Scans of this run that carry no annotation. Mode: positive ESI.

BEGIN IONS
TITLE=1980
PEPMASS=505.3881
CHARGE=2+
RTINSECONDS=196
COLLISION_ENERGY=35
133.0852 100
147.3410 18
147.3510 15
147.3607 27
147.3704 18
147.3798 17
173.4613 33
177.1114 24
221.1376 19
236.6089 15
254.5366 15
267.6118 16
319.4002 14
336.0050 16
345.9290 16
362.2210 38
390.5197 16
524.2994 15
END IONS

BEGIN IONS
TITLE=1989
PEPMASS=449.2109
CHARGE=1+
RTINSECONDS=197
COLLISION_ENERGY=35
236.0994 100
END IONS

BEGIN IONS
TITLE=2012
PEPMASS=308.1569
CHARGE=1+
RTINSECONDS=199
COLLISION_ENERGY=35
133.1746 6
162.0443 5
162.9212 6
246.2065 6
259.7822 5
261.8194 5
273.2560 5
308.1569 100
END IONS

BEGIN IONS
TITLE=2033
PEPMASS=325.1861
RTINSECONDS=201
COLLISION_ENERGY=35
70.0648 100
104.9080 56
108.1213 48
188.8963 47
212.1023 82
214.8082 62
END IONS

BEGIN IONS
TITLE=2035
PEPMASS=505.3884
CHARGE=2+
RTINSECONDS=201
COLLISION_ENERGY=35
133.0852 100
137.6086 13
152.7193 12
173.4552 53
173.4647 99
177.1110 43
198.4172 17
221.1366 25
228.7827 15
341.3405 17
362.2208 47
503.3062 24
563.7841 16
642.9303 16
652.3990 19
685.7588 17
783.1395 16
818.7328 15
END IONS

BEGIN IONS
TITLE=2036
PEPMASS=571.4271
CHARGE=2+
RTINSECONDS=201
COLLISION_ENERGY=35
133.0852 100
147.3343 18
147.3448 17
147.3527 31
147.3620 26
147.3713 16
147.3812 15
173.4605 27
177.1112 59
178.0082 15
196.1806 15
221.1385 17
221.1769 16
265.1649 17
269.7422 15
423.3280 14
428.7620 20
1097.1383 19
END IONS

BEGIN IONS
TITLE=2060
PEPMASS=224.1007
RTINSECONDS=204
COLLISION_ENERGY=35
54.2013 45
55.5297 47
55.8550 47
56.1626 52
58.1490 47
59.6122 56
61.7020 46
62.1669 54
66.1423 48
70.0648 61
74.5876 47
81.4281 47
87.4762 56
98.6481 52
98.8829 54
100.1090 51
140.5504 51
173.4597 100
END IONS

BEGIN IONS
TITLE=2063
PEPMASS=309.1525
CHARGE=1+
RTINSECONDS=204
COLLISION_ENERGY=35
59.0488 16
70.0648 6
71.9158 5
77.9026 6
77.9476 5
309.1523 100
END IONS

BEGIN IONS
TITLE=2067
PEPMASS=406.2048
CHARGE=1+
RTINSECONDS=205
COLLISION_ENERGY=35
74.8971 3
77.9179 4
101.8921 3
126.9692 4
129.1410 3
388.1954 4
406.2054 100
END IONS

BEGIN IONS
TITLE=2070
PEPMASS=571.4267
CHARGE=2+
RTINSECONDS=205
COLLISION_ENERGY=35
133.0852 100
134.0883 17
142.9620 13
144.3175 14
147.3423 17
147.3516 22
147.3618 30
147.3727 19
147.3806 12
173.4617 36
177.1112 32
188.6944 15
221.1377 19
257.5929 13
377.5649 16
563.4163 23
949.7090 18
1128.8304 16
END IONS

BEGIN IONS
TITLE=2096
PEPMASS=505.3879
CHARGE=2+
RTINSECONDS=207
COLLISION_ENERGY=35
102.0666 13
131.4589 13
133.0852 100
141.2387 15
164.9157 12
173.4560 71
173.4659 71
177.1111 59
206.1657 14
217.2757 15
221.1372 61
261.6577 17
339.3688 16
359.8159 18
362.2216 30
398.6393 16
518.0922 18
1003.5886 21
END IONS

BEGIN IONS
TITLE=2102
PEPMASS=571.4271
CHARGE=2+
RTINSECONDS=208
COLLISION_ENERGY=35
128.3896 9
133.0852 100
158.3291 11
166.5753 12
169.3711 12
171.8049 11
173.4623 18
177.1112 56
199.1246 20
207.7139 10
213.6507 13
221.1369 22
229.6512 14
296.1589 13
428.7621 20
461.9646 16
673.2079 13
1049.2727 14
END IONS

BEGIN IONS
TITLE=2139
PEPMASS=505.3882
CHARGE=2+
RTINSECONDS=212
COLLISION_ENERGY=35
133.0853 100
147.3427 23
147.3516 32
147.3617 27
147.3715 20
147.3810 23
173.4587 33
177.1115 41
199.1243 22
221.1374 38
362.2217 45
363.3067 17
493.4456 19
503.3045 16
547.3284 25
592.3584 17
638.3452 17
757.8476 18
END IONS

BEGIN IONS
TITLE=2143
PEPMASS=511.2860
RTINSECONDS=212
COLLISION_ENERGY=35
72.0803 100
89.0592 71
113.1523 33
133.0855 37
256.1948 36
278.0477 34
284.1596 40
339.2894 50
339.9840 30
341.1810 67
346.9325 33
355.1335 34
428.3790 31
453.3414 72
457.0481 36
END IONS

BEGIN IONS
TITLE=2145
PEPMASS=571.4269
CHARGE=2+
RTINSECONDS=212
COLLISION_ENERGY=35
133.0851 100
147.3497 20
147.3585 42
147.3687 27
147.3770 18
173.4565 20
173.4633 26
177.1111 72
221.1382 22
236.3830 19
296.1594 43
334.0386 20
365.9773 21
409.2431 51
473.9536 20
591.6136 21
647.7256 21
1123.3970 24
END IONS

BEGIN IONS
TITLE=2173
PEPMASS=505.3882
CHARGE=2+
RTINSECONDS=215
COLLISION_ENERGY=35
103.4630 10
109.6823 8
110.2674 10
118.7714 9
123.6331 10
133.0852 100
157.5372 14
173.4556 48
173.4651 67
177.1112 40
183.3812 12
221.1374 29
242.5618 13
348.5621 17
362.2213 46
376.5659 13
630.3757 15
635.3856 19
END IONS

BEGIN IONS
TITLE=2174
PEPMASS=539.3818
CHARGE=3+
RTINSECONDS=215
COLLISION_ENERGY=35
147.3336 49
147.3427 59
147.3523 74
147.3610 100
147.3694 70
147.3874 50
173.4574 83
173.4648 52
177.1112 49
240.2307 46
278.6293 47
359.7460 51
443.6007 48
456.7961 46
506.1719 56
543.9381 52
908.8397 52
1009.5364 55
END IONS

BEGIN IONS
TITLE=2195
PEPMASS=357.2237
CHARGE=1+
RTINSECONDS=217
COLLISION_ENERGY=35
68.0368 37
70.0647 57
93.9322 29
98.9210 33
204.1521 32
266.9200 32
296.2939 100
311.9779 34
352.1336 35
354.2924 35
END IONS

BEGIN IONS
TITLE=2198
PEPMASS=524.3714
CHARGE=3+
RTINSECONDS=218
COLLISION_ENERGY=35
133.0852 8
147.3356 3
147.3460 5
147.3546 6
147.3638 5
147.3723 5
173.4590 6
184.0724 100
199.8383 4
276.8935 3
365.9261 3
375.9534 3
506.3581 5
507.4237 11
524.3694 32
847.1683 3
860.5109 3
888.8891 3
END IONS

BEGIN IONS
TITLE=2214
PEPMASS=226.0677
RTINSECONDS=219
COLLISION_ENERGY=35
68.9132 34
70.0140 34
85.9058 32
120.0363 33
127.9646 35
201.8058 38
226.0677 100
END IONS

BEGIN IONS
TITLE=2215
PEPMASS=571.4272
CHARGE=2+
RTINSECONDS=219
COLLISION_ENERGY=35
133.0851 100
147.3414 24
147.3592 34
147.3683 24
173.4626 29
177.1113 53
208.5714 19
217.7091 19
221.1368 21
293.7033 19
316.4295 19
361.7929 23
433.2844 21
451.4061 18
462.2794 17
483.8251 34
871.0969 21
1017.2396 18
END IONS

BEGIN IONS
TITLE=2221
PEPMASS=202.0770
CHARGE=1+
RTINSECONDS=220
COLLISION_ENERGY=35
69.1027 3
124.1076 3
132.9689 4
195.9950 3
202.0769 100
END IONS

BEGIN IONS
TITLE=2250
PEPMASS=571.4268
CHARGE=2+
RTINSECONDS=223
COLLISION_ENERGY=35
133.0852 100
147.3338 16
147.3438 15
147.3528 16
147.3635 28
147.3732 23
173.4596 35
177.1113 58
221.1371 17
277.4847 15
307.0053 14
341.3414 15
409.2022 14
419.8099 19
428.7623 26
633.6664 17
698.7509 14
949.7167 17
END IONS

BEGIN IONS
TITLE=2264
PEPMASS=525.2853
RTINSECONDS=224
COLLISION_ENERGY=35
70.9607 18
89.0593 31
92.0600 18
133.0847 16
184.0725 55
258.0511 18
345.6517 20
378.3210 18
439.4451 19
525.2853 100
END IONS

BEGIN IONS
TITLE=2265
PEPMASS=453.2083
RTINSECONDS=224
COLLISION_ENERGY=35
144.1181 40
146.9362 43
209.1638 47
251.0811 39
322.2481 44
435.3300 100
END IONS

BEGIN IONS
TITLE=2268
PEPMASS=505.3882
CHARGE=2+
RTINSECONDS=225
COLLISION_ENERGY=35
133.0853 100
147.3436 20
147.3520 17
147.3635 31
147.3727 22
147.3814 14
155.0981 14
166.4028 14
173.4601 30
175.5810 17
177.1114 58
221.1374 30
362.2217 47
402.6907 16
409.1523 15
411.7804 15
547.3345 19
940.6260 17
END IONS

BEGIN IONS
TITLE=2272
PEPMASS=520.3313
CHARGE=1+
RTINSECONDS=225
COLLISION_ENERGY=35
72.9302 2
86.0959 8
89.0592 4
105.0693 2
116.9288 2
124.9992 5
143.9451 2
167.8546 2
169.8153 2
171.2090 2
184.0725 100
218.1743 2
333.1324 2
339.8631 2
472.3779 2
498.4555 2
END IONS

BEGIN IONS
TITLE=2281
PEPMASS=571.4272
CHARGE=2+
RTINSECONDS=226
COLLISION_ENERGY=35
117.0904 14
133.0853 100
150.0682 14
173.4593 82
177.1114 45
197.8696 16
221.1375 30
222.6083 16
263.7375 16
279.1076 15
313.9096 15
428.1306 20
428.2601 18
428.7589 19
482.3193 20
933.2342 18
END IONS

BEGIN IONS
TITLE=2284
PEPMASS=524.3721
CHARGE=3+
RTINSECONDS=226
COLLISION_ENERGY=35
133.0852 16
136.6758 7
144.6765 8
162.1927 8
173.4566 13
177.1115 13
178.3036 9
184.0724 100
282.9068 11
291.0495 10
414.8294 12
436.9587 11
507.4240 39
524.3682 33
953.7680 12
1015.0985 12
1548.2083 13
END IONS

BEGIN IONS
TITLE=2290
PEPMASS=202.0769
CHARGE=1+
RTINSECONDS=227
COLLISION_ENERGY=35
86.0596 4
88.0650 3
103.0564 3
134.9722 2
169.1453 3
202.0768 100
END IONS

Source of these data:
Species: Homo sapiens
Acquired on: Obitrap ID-X Tribrid
Study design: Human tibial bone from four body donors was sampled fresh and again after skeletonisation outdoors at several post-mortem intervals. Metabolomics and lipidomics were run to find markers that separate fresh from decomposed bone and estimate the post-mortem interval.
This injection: time: 2-10 days (fresh, pre-placement); method: HILIC, positive ESI, metabolomics; clinical group: deceased body donor; decomposition stage: Fresh; material: tibial bone
Project: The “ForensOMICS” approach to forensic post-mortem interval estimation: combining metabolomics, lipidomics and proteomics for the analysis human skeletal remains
